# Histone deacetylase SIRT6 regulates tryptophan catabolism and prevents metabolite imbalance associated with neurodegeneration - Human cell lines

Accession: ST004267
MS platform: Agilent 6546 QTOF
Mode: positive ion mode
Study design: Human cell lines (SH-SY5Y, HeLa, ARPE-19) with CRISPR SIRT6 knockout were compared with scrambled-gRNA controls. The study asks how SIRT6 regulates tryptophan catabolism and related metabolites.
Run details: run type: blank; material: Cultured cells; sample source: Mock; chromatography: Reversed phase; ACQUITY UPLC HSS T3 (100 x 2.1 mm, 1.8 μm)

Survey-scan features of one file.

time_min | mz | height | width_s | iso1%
0.99 | 118.094 | 3.5e4 | 11 | -
1.14 | 152.477 | 2.1e4 | 6 | -
1.14 | 138.479 | 1.8e4 | 6 | -
1.14 | 125.964 | 1.6e4 | 8 | -
1.16 | 140.951 | 5.0e4 | 5 | -
1.16 | 96.011 | 2.7e4 | 5 | -
1.16 | 181.977 | 2.4e4 | 5 | -
1.16 | 108.961 | 2.1e4 | 5 | -
1.16 | 124.956 | 1.3e4 | 6 | -
1.16 | 178.990 | 1.3e4 | 8 | -
1.16 | 116.524 | 1.2e4 | 5 | -
1.22 | 98.512 | 1.1e4 | 6 | -
1.24 | 91.008 | 6.4e4 | 8 | -
1.24 | 287.888 | 6.0e4 | 5 | -
1.24 | 69.993 | 5.2e4 | 6 | -
1.24 | 81.937 | 4.1e4 | 6 | -
1.24 | 92.005 | 3.4e4 | 8 | -
1.24 | 145.954 | 3.1e4 | 10 | -
1.24 | 99.969 | 3.0e4 | 10 | -
1.24 | 113.963 | 2.9e4 | 9 | -
1.24 | 110.521 | 2.8e4 | 8 | -
1.24 | 154.966 | 2.6e4 | 14 | -
1.24 | 140.995 | 2.5e4 | 9 | -
1.24 | 343.449 | 2.3e4 | 10 | -
1.24 | 111.521 | 2.0e4 | 10 | -
1.24 | 70.991 | 1.8e4 | 9 | -
1.24 | 124.964 | 1.7e4 | 9 | -
1.24 | 72.937 | 1.6e4 | 8 | -
1.24 | 144.982 | 1.4e4 | 10 | -
1.24 | 109.022 | 1.4e4 | 8 | -
1.24 | 417.845 | 1.3e4 | 5 | -
1.24 | 112.519 | 1.3e4 | 9 | -
1.24 | 113.016 | 1.3e4 | 11 | -
1.24 | 195.047 | 1.3e4 | 6 | -
1.24 | 98.961 | 1.1e4 | 10 | -
1.24 | 101.964 | 1.1e4 | 9 | -
1.24 | 87.509 | 1.1e4 | 11 | -
1.24 | 71.990 | 9.1e3 | 6 | -
1.26 | 146.165 | 5.8e4 | 6 | -
1.26 | 154.485 | 4.4e4 | 9 | 17
1.26 | 195.993 | 3.9e4 | 10 | -
1.26 | 156.983 | 1.4e4 | 9 | -
1.28 | 75.032 | 2.3e4 | 8 | -
1.28 | 82.537 | 1.8e4 | 8 | -
1.28 | 134.473 | 1.2e4 | 8 | -
1.28 | 70.510 | 1.1e4 | 6 | -
1.28 | 142.474 | 9.2e3 | 9 | -
1.30 | 385.901 | 7.1e4 | 5 | -
1.30 | 230.889 | 7.1e4 | 8 | -
1.30 | 198.939 | 5.2e4 | 5 | -
1.30 | 296.969 | 5.2e4 | 5 | -
1.30 | 85.515 | 5.0e4 | 6 | -
1.30 | 138.510 | 5.0e4 | 5 | -
1.30 | 259.936 | 5.0e4 | 5 | -
1.30 | 213.018 | 5.0e4 | 5 | -
1.30 | 62.005 | 4.1e4 | 6 | -
1.30 | 90.028 | 3.9e4 | 6 | -
1.30 | 53.519 | 3.9e4 | 8 | -
1.30 | 270.919 | 3.9e4 | 5 | -
1.30 | 280.992 | 3.8e4 | 5 | -
1.30 | 91.023 | 3.8e4 | 8 | -
1.30 | 88.952 | 3.7e4 | 6 | -
1.30 | 144.992 | 3.7e4 | 8 | -
1.30 | 84.018 | 3.5e4 | 6 | -
1.30 | 186.018 | 3.4e4 | 8 | -
1.30 | 54.017 | 3.3e4 | 8 | -
1.30 | 126.487 | 3.2e4 | 5 | -
1.30 | 474.832 | 3.2e4 | 5 | -
1.30 | 312.942 | 3.1e4 | 9 | -
1.30 | 68.982 | 3.0e4 | 6 | -
1.30 | 168.025 | 2.8e4 | 8 | -
1.30 | 208.039 | 2.8e4 | 5 | -
1.30 | 175.002 | 2.7e4 | 5 | -
1.30 | 401.873 | 2.6e4 | 9 | -
1.30 | 260.924 | 2.6e4 | 9 | -
1.30 | 95.044 | 2.6e4 | 9 | -
1.30 | 104.030 | 2.6e4 | 6 | -
1.30 | 369.922 | 2.5e4 | 5 | -
1.30 | 269.921 | 2.5e4 | 8 | -
1.30 | 97.484 | 2.2e4 | 6 | -
1.30 | 218.910 | 2.2e4 | 5 | -
1.30 | 128.982 | 2.2e4 | 5 | -
1.30 | 189.127 | 2.1e4 | 6 | -
1.30 | 126.997 | 2.0e4 | 6 | -
1.30 | 118.498 | 1.9e4 | 5 | -
1.30 | 231.970 | 1.9e4 | 5 | -
1.30 | 66.018 | 1.6e4 | 6 | -
1.30 | 360.847 | 1.6e4 | 8 | -
1.30 | 184.028 | 1.6e4 | 5 | -
1.30 | 265.015 | 1.5e4 | 6 | -
1.30 | 118.996 | 1.5e4 | 5 | -
1.30 | 77.993 | 1.5e4 | 9 | -
1.30 | 156.014 | 1.4e4 | 8 | -
1.30 | 247.892 | 1.3e4 | 8 | -
1.30 | 65.965 | 1.3e4 | 6 | -
1.30 | 176.970 | 1.3e4 | 6 | -
1.30 | 275.911 | 1.3e4 | 8 | -
1.30 | 65.002 | 1.2e4 | 6 | -
1.30 | 490.805 | 1.2e4 | 5 | -
1.30 | 116.982 | 1.2e4 | 5 | -
1.30 | 273.953 | 1.2e4 | 6 | -
1.30 | 62.024 | 1.1e4 | 5 | -
1.30 | 71.952 | 1.1e4 | 4 | -
1.30 | 182.947 | 9.9e3 | 9 | -
1.30 | 143.001 | 9.7e3 | 6 | -
1.30 | 269.882 | 9.7e3 | 6 | -
1.30 | 169.045 | 9.5e3 | 8 | -
1.30 | 113.459 | 9.3e3 | 6 | -
1.32 | 322.934 | 7.5e4 | 5 | -
1.32 | 140.961 | 7.4e4 | 10 | -
1.32 | 295.882 | 7.3e4 | 6 | 17
1.32 | 409.867 | 7.3e4 | 5 | -
1.32 | 87.055 | 7.0e4 | 9 | -
1.32 | 75.055 | 6.6e4 | 6 | -
1.32 | 159.481 | 6.0e4 | 5 | -
1.32 | 173.030 | 5.7e4 | 8 | -
1.32 | 107.959 | 5.2e4 | 5 | -
1.32 | 324.932 | 5.1e4 | 4 | -
1.32 | 333.075 | 4.8e4 | 4 | -
1.32 | 304.959 | 4.7e4 | 5 | -
1.32 | 411.865 | 4.6e4 | 5 | 31
1.32 | 267.928 | 4.3e4 | 5 | -
1.32 | 160.480 | 4.2e4 | 6 | -
1.32 | 130.958 | 3.7e4 | 6 | -
1.32 | 306.956 | 3.6e4 | 4 | -
1.32 | 74.489 | 3.6e4 | 6 | -
1.32 | 94.005 | 3.5e4 | 6 | -
1.32 | 299.878 | 3.4e4 | 5 | -
1.32 | 336.909 | 3.4e4 | 5 | -
1.32 | 309.869 | 3.4e4 | 5 | -
1.32 | 139.468 | 3.0e4 | 5 | -
1.32 | 104.081 | 2.9e4 | 9 | -
1.32 | 121.958 | 2.8e4 | 4 | -
1.32 | 114.017 | 2.7e4 | 5 | -
1.32 | 338.906 | 2.3e4 | 5 | -
1.32 | 425.840 | 2.1e4 | 4 | -
1.32 | 308.955 | 2.1e4 | 5 | -
1.32 | 104.008 | 2.0e4 | 8 | -
1.32 | 123.972 | 1.7e4 | 4 | -
1.32 | 115.983 | 1.7e4 | 5 | -
1.32 | 188.034 | 1.7e4 | 5 | -
1.32 | 96.003 | 1.6e4 | 4 | -
1.32 | 427.837 | 1.5e4 | 5 | -
1.32 | 180.950 | 1.5e4 | 9 | -
1.32 | 59.060 | 1.4e4 | 16 | -
1.32 | 134.954 | 1.4e4 | 5 | -
1.32 | 429.836 | 1.3e4 | 6 | -
1.32 | 115.015 | 1.3e4 | 5 | -
1.32 | 131.958 | 1.3e4 | 8 | -
1.32 | 309.081 | 1.3e4 | 5 | -
1.32 | 123.954 | 1.2e4 | 5 | -
1.32 | 192.940 | 1.2e4 | 5 | -
1.32 | 312.905 | 1.2e4 | 5 | -
1.32 | 96.502 | 1.1e4 | 4 | -
1.32 | 116.015 | 1.1e4 | 5 | -
1.32 | 343.953 | 1.0e4 | 5 | -
1.32 | 133.956 | 9.1e3 | 6 | -
1.34 | 350.894 | 3.9e4 | 6 | -
1.34 | 157.170 | 3.7e4 | 6 | -
1.34 | 115.086 | 3.2e4 | 5 | -
1.34 | 143.039 | 2.2e4 | 8 | -
1.34 | 306.873 | 1.8e4 | 5 | -
1.34 | 298.879 | 1.7e4 | 6 | -
1.37 | 175.119 | 7.1e4 | 8 | -
1.37 | 105.042 | 7.0e4 | 9 | -
1.37 | 240.085 | 6.5e4 | 4 | -
1.37 | 157.047 | 5.6e4 | 4 | -
1.37 | 142.037 | 5.0e4 | 4 | -
1.37 | 168.920 | 4.1e4 | 5 | -
1.37 | 209.946 | 2.6e4 | 5 | -
1.37 | 206.033 | 2.5e4 | 4 | -
1.37 | 224.111 | 2.4e4 | 8 | -
1.37 | 158.040 | 2.2e4 | 5 | -
1.37 | 65.013 | 2.1e4 | 9 | -
1.37 | 312.887 | 2.1e4 | 6 | -
1.37 | 221.151 | 1.7e4 | 6 | -
1.37 | 279.229 | 1.5e4 | 9 | -
1.39 | 304.895 | 7.2e4 | 5 | -
1.39 | 79.989 | 5.0e4 | 8 | -
1.39 | 372.882 | 4.7e4 | 5 | -
1.39 | 236.907 | 4.6e4 | 5 | -
1.39 | 440.869 | 4.5e4 | 4 | -
1.39 | 133.133 | 4.4e4 | 6 | -
1.39 | 256.176 | 3.7e4 | 6 | -
1.39 | 508.856 | 3.4e4 | 5 | -
1.39 | 155.079 | 3.2e4 | 5 | -
1.39 | 576.844 | 2.6e4 | 4 | -
1.39 | 456.843 | 2.6e4 | 5 | -
1.39 | 320.868 | 2.5e4 | 6 | -
1.39 | 177.061 | 2.3e4 | 4 | -
1.39 | 492.883 | 2.3e4 | 4 | -
1.39 | 644.831 | 1.9e4 | 5 | -
1.39 | 199.059 | 1.7e4 | 6 | -
1.39 | 592.818 | 1.7e4 | 5 | -
1.39 | 388.855 | 1.7e4 | 6 | -
1.39 | 560.870 | 1.7e4 | 4 | -
1.39 | 660.805 | 1.5e4 | 5 | -
1.39 | 628.857 | 1.5e4 | 4 | -
1.39 | 712.818 | 1.4e4 | 5 | -
1.39 | 728.792 | 1.3e4 | 5 | -
